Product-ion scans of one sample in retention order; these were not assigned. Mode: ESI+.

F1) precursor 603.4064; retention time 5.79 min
545.392 999
491.309 211
321.227 121
277.251 103
559.433 77
515.394 76
177.188 40
265.182 29
133.062 28
299.182 27

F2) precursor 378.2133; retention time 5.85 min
360.250 999
361.147 969
99.016 732
157.066 605
97.074 443
115.093 434
123.123 393
113.087 329
141.111 328
248.119 316

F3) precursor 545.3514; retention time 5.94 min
527.452 999
526.412 781
528.394 415
509.498 264
485.274 234
501.429 194
471.274 159
269.096 159
510.383 156
415.304 152

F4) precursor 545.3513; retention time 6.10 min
527.399 999
528.358 894
526.359 592
536.964 496
483.330 376
468.438 345
478.030 277
269.271 262
499.611 238
356.076 230

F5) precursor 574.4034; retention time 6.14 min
481.075 999
557.391 231
481.900 172
539.285 128
556.406 76
507.503 74
565.532 57
472.367 48
564.650 46
497.190 32

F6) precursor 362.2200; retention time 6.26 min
345.161 999
344.287 261
157.115 188
99.057 175
97.078 172
113.017 148
101.111 135
123.038 112
115.076 108
327.177 86

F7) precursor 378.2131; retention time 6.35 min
360.281 999
361.285 681
156.962 495
115.109 390
248.166 347
113.069 340
101.063 308
97.073 301
359.392 295
111.120 242

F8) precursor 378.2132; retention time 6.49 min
360.263 999
361.198 780
99.047 467
157.051 405
115.034 341
113.090 328
123.032 242
111.100 234
248.249 209
101.095 189

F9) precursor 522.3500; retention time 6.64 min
184.074 999
185.077 423
186.078 260
104.107 37
504.336 31
125.000 22

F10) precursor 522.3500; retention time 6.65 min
504.408 999
184.075 923
185.080 385
503.432 355
186.070 226
502.447 40

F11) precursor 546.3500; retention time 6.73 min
184.074 999
104.107 440
185.077 294
546.347 283
186.078 156
105.110 126
527.334 92
528.336 88

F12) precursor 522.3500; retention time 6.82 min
184.074 999
104.107 405
185.078 366
186.078 222
522.347 157
105.110 121
504.337 91
503.335 26
125.000 21

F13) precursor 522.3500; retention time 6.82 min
503.427 999
504.411 887
184.123 352
185.085 121
502.729 66
186.084 55
505.103 20

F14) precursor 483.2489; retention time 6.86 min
464.339 999
465.311 424
184.057 363
104.068 134
146.968 56
359.270 48
337.278 33
185.052 26

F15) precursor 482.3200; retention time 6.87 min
464.326 999
184.047 284
104.091 108
465.357 20

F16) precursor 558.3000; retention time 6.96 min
499.246 999
540.410 284
541.345 220
372.201 180
371.183 140
502.255 82
539.492 65
506.849 60
523.311 53
497.257 52

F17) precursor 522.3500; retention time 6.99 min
504.419 999
503.435 280
184.107 215
185.066 78
186.079 48
502.432 39
461.229 38

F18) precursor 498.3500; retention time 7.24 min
184.074 999
185.078 365
186.078 228
104.107 77
480.335 28

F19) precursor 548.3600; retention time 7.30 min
184.074 999
104.107 519
548.362 498
185.078 415
186.078 247
105.110 137
530.352 133
540.468 26
545.689 24
200.173 23

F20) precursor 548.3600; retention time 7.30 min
529.353 999
530.338 505
184.067 270
185.061 83

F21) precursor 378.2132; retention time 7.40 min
360.301 999
361.243 988
99.046 670
115.023 545
157.119 474
113.025 308
111.137 288
97.086 287
343.163 282
123.162 281

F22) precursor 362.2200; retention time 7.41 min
345.166 999
344.298 357
113.065 164
97.123 164
157.053 160
327.253 135
343.362 119
232.162 104
101.138 103
123.156 93

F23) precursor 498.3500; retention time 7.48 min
184.074 999
104.107 402
185.077 352
186.078 171
498.347 164
105.110 124
480.336 68
479.333 54
314.278 25

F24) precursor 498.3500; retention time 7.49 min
479.389 999
184.123 243
480.268 162
185.083 74

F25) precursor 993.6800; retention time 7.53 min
184.074 999
104.107 611
497.345 608
498.347 415
496.342 406
185.078 194
479.334 118
105.110 116
478.331 84
480.337 74

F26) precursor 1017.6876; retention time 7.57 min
184.074 999
496.342 274
104.107 159
522.358 66
478.331 49
125.000 23

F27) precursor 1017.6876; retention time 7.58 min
522.380 999
496.385 926
625.519 482
478.382 170
504.424 120
679.485 78
510.412 74
536.385 62
497.026 27
958.860 24

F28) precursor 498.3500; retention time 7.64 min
184.074 999
104.107 421
185.078 363
186.078 223
105.110 142
498.347 119
480.337 74
479.331 29
315.282 24
314.277 21

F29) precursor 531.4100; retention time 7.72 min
184.074 999
104.107 460
531.405 447
185.077 330
186.078 195
513.396 126
105.110 123
512.394 97

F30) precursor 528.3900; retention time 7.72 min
184.074 999
528.395 485
104.107 463
510.384 129
258.111 24

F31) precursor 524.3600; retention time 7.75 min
505.426 999
506.380 578
184.091 288
185.070 101
504.598 38
186.077 27

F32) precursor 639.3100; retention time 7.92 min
583.251 999
527.188 374
582.247 283
526.185 195
394.091 128
395.093 104
639.313 99
393.087 73
337.025 61
338.028 54

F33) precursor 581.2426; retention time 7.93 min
525.183 999
581.245 928
393.088 845
526.186 743
337.025 679
469.120 302
394.091 283
470.123 165
338.029 163
239.048 133

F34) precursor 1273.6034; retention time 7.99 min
581.245 999
525.180 301
637.307 201
337.017 100
393.084 73
905.216 57
251.146 56
136.956 51
204.156 50
154.974 48

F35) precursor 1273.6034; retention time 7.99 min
637.303 999
581.260 379
525.190 117

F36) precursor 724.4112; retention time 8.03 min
706.519 999
638.366 523
689.441 495
705.411 369
663.258 368
492.467 338
707.477 327
664.323 255
463.320 253
694.319 247

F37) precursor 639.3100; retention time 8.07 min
583.251 999
527.188 302
582.247 239
639.313 160
526.186 153
394.091 77
395.093 73
393.087 47
337.025 29
471.125 29

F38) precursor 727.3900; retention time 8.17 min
669.333 999
727.388 392
613.271 348
369.184 84
557.213 50

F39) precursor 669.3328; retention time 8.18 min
369.184 999
613.271 824
557.208 522
313.121 326
669.334 325
181.027 212
283.110 125
245.095 76
501.145 45
227.048 36

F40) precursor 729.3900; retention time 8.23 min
671.341 999
615.277 354
670.334 321
614.273 236
370.184 92
371.191 64
642.256 49
437.204 39
335.803 39

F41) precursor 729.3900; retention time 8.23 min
671.381 999
670.396 649
669.375 66

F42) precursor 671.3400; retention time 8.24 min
614.274 999
370.187 977
369.184 730
558.212 613
615.278 511
181.027 323
313.121 299
559.214 282
371.190 278
314.125 276

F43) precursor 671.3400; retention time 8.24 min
614.492 999
613.808 247
615.326 228
558.330 61
370.267 55
369.267 39

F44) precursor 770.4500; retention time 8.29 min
669.361 999
670.448 152
752.484 150
640.251 107
671.407 84
753.488 74
751.490 71
735.436 66
711.426 52
734.415 51

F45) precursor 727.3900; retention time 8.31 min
669.333 999
727.386 418
613.270 277
369.181 77
557.212 54
469.091 30
504.667 28
117.883 26
615.474 24
214.155 22

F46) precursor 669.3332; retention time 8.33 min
369.183 999
613.271 831
557.208 530
669.333 326
313.121 319
181.027 208
283.110 120
245.094 75
501.145 39
227.048 34

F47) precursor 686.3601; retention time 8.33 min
669.419 999
668.498 58
627.558 51
651.411 41

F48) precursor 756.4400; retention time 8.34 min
669.399 999
747.248 83
738.510 59
476.423 55
697.490 53
739.549 45
698.433 44
721.577 42
748.137 29
737.561 29

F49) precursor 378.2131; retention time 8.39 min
319.197 999
361.248 165
360.222 105
99.006 76
320.280 71
115.086 52
97.088 51
359.342 46
157.109 45
248.100 42

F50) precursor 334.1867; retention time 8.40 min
317.164 999
316.391 629
171.155 324
169.115 270
101.121 237
115.146 192
157.092 191
299.171 190
113.102 162
215.250 148

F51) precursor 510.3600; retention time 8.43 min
492.377 999
184.057 285
493.334 63
491.691 38
510.360 32
104.088 22

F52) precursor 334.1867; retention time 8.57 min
317.236 999
316.287 488
149.134 266
157.062 228
115.126 211
171.222 199
113.046 194
101.124 190
298.998 188
169.166 176

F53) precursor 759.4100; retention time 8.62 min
401.210 999
701.360 546
283.264 119
245.095 92
241.062 57
371.200 46
184.074 44
284.268 44
301.157 36
645.297 28

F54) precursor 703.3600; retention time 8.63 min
402.233 999
401.256 672
403.227 516
647.355 78
646.392 74
685.542 61
245.092 38
686.521 31
241.091 27
189.018 27

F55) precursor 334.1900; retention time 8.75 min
317.221 999
316.369 421
97.113 296
113.068 231
299.146 230
171.161 217
101.130 211
123.103 192
274.250 175
149.090 160

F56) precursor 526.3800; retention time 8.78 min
508.417 999
184.079 965
507.424 570
185.049 387
186.053 210
509.378 83
506.442 41
283.340 25

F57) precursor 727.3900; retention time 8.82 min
669.277 999
709.477 816
597.364 784
667.401 638
483.325 391
639.226 390
497.134 355
653.469 338
539.334 306
453.275 305

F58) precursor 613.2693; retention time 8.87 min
313.121 999
557.209 815
613.271 368
369.184 296
283.111 139
245.095 85
501.146 79
181.027 69
227.048 55
189.032 49

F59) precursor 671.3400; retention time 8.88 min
614.274 999
370.187 937
615.277 863
369.184 685
558.211 539
671.338 474
371.190 386
559.214 384
181.027 279
314.124 256

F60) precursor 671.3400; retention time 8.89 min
614.451 999
615.333 552
613.603 175
558.325 61
370.237 57
369.256 42
559.323 35

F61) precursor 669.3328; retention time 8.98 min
369.184 999
613.271 942
557.208 573
669.333 430
313.121 307
181.027 175
283.110 113
245.095 75
195.042 67
501.146 49

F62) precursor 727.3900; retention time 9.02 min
669.469 999
709.597 456
597.379 414
667.299 348
539.279 202
708.931 177
653.500 173
668.636 172
639.234 168
683.537 165

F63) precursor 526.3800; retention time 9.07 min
507.403 999
184.115 249
508.245 241
185.090 73

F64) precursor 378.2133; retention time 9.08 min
361.160 999
360.261 737
99.018 604
157.116 469
97.108 294
318.151 290
115.066 269
248.134 267
123.135 260
113.117 208

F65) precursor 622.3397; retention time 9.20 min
562.368 999
563.318 142
506.367 125
604.495 122
503.282 85
605.423 51
459.247 47
603.568 32
613.780 31
481.463 29

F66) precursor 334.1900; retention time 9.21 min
317.168 999
316.280 699
101.057 407
171.184 319
97.081 313
215.107 286
299.279 245
169.128 204
157.030 199
123.134 199

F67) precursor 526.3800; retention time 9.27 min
508.418 999
507.436 487
184.075 247
185.055 104
509.406 43
186.058 41

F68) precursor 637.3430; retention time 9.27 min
581.283 999
637.344 974
353.189 957
525.221 250
165.032 132
297.126 115
241.063 68
229.100 26
239.084 21

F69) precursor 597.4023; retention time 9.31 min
219.146 999
580.364 156
579.610 123
524.453 28
578.635 26
523.793 26
467.239 26
203.161 21

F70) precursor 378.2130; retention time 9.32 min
361.179 999
360.322 910
157.098 409
99.095 407
248.192 306
318.221 251
115.145 236
342.967 187
111.063 182
97.107 175

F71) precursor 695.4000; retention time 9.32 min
637.343 999
695.398 521
581.280 132
184.074 66
353.188 33
123.042 30
237.111 27
417.192 26
97.064 25
267.123 25

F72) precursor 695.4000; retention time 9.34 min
637.432 999
677.494 66
635.457 47
565.349 42
607.406 25

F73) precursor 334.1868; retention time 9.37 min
317.164 999
316.181 558
101.075 338
97.106 315
169.076 292
215.079 268
171.110 216
299.155 214
274.303 194
115.091 189

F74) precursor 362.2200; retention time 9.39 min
345.136 999
344.362 369
98.999 169
113.081 134
302.093 132
327.254 119
97.106 118
157.057 109
101.050 92
123.008 91

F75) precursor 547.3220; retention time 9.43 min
529.470 999
487.297 783
530.337 402
528.584 249
488.364 232
512.331 147
511.445 145
459.332 131
417.344 123
489.289 113

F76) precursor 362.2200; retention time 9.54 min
345.187 999
344.289 321
113.051 205
99.044 166
327.240 160
101.043 133
157.152 130
343.382 120
111.146 102
97.053 93

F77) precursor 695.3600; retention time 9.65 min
677.262 999
635.361 623
565.448 598
637.478 464
607.260 363
659.612 338
409.322 322
521.483 247
575.402 226
451.307 224

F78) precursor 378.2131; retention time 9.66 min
360.309 999
361.273 814
99.062 611
157.081 503
113.094 441
115.114 380
97.061 315
318.221 287
343.262 285
359.416 250

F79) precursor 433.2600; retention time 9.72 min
415.340 999
416.207 588
373.285 186
414.673 171
283.220 146
397.372 138
387.278 101
389.216 92
345.225 88
375.250 74

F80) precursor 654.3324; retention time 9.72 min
598.225 999
542.162 445
597.220 157
541.158 144
329.098 106
409.064 90
410.068 76
330.101 76
99.026 35
486.098 32

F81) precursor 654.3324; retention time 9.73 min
637.368 999
598.307 900
597.351 194
542.212 78
541.265 28
638.096 27

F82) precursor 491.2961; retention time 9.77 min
473.411 999
431.461 243
474.294 241
403.277 159
455.361 136
456.360 136
433.292 123
447.345 102
389.304 97
391.318 93

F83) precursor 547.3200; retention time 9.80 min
529.418 999
530.361 436
487.242 380
528.505 300
417.353 203
489.280 157
459.374 149
512.338 148
503.306 141
511.393 95

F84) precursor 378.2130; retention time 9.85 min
361.209 999
360.320 976
99.057 585
113.145 464
157.084 411
97.057 352
115.059 342
101.120 309
141.136 301
111.127 245

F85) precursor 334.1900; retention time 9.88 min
317.271 999
316.285 444
171.206 368
101.121 269
115.045 242
169.144 213
157.064 209
215.184 137
299.205 128
257.191 123

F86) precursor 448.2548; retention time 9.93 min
431.204 999
294.347 671
430.457 533
413.197 393
318.135 297
429.400 271
169.091 241
403.267 215
141.095 178
97.082 169

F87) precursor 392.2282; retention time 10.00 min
375.301 999
374.308 637
149.051 507
357.166 411
280.142 366
113.147 295
279.169 279
157.067 268
99.060 233
150.009 212

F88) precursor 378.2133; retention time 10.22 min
361.192 999
360.368 893
99.055 776
157.004 721
248.208 400
141.123 382
318.273 318
101.131 285
113.147 261
343.306 232

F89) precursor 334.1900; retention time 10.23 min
317.172 999
316.191 603
101.076 510
115.067 381
171.136 372
97.090 305
149.079 292
169.127 292
298.964 256
215.174 222

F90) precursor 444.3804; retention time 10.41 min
427.205 999
311.267 540
409.281 245
426.352 214
325.338 80
381.310 79
399.207 78
384.051 62
367.256 50
314.281 49

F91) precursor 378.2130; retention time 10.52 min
361.241 999
360.231 930
99.038 585
157.033 446
115.053 432
248.114 406
101.061 340
97.130 324
318.196 321
123.059 278

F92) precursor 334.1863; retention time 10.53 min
317.167 999
316.295 599
171.121 296
101.065 273
115.042 216
215.064 185
169.136 163
113.077 161
157.093 144
299.160 138

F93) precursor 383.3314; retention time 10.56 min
365.276 999
323.305 239
295.170 186
253.124 164
347.235 140
337.304 112
267.230 106
123.103 97
137.041 95
251.186 94

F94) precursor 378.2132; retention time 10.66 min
360.292 999
361.209 836
99.046 815
157.104 585
115.102 467
123.042 417
248.155 363
343.185 337
97.061 319
141.166 281

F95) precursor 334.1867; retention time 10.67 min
317.210 999
97.123 266
169.122 215
171.133 211
157.120 207
299.210 197
113.090 191
115.038 139
274.225 129
109.110 126

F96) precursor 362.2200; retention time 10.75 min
345.241 999
344.358 309
99.047 176
113.077 165
157.130 132
327.244 109
111.137 108
101.009 100
181.204 99
302.296 87

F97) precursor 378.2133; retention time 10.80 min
361.211 999
360.361 840
99.037 587
157.024 441
343.250 302
113.042 286
115.123 280
141.135 279
123.040 259
248.268 239

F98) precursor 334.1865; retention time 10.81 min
317.257 999
316.233 360
169.119 243
97.050 183
113.127 162
299.134 149
157.044 143
101.051 143
215.261 130
99.101 128

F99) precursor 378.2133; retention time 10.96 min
361.162 999
360.225 882
99.101 463
141.028 400
115.073 390
157.124 339
248.206 288
359.386 277
113.086 243
318.287 239

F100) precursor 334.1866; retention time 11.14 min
317.147 999
316.170 466
169.127 280
299.212 224
101.079 210
113.066 206
115.122 196
215.154 160
99.113 142
111.127 119

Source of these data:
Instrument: LTQ Velos ETD
Method: LC-MS/MS lipidomics positive mode
Run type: pooled QC
Data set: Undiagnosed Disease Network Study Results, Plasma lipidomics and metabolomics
